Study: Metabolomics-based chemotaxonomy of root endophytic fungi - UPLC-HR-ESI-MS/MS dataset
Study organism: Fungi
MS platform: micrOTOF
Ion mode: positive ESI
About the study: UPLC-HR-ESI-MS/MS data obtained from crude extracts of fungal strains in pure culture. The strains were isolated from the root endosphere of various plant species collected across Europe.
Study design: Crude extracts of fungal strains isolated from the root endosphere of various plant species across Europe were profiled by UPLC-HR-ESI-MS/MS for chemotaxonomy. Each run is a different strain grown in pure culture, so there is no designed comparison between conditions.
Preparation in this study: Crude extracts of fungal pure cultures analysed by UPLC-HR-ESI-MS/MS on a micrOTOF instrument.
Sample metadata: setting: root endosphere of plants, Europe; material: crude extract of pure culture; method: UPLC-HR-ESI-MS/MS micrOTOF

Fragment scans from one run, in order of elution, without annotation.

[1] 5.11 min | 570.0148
strong (>30%): 570.0082 487.1091 195.0266 475.1154
medium (5-30%): 207.0558 524.4382 325.0270 330.0152 259.1094 217.0338 292.9968 327.1027 303.0281 322.0227 166.2007 135.1227 541.1198 243.0504 405.1540 552.9584 461.1821 568.4173

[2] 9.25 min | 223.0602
strong (>30%): 191.0031 190.9943 191.0119 190.9855 118.9393 118.9324 105.0665 122.0485 133.0121
medium (5-30%): 105.0600 207.0374 207.0282 122.0555 118.9462 209.0159 105.0730 100.9160 133.0194 133.0048 209.0068 165.9060 203.0723 122.0415 203.0632 140.0615 181.0512 100.9606 152.0635

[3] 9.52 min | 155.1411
strong (>30%): 100.0756 100.0692 100.0819 100.0628
medium (5-30%): 100.0565 100.0501 100.0883
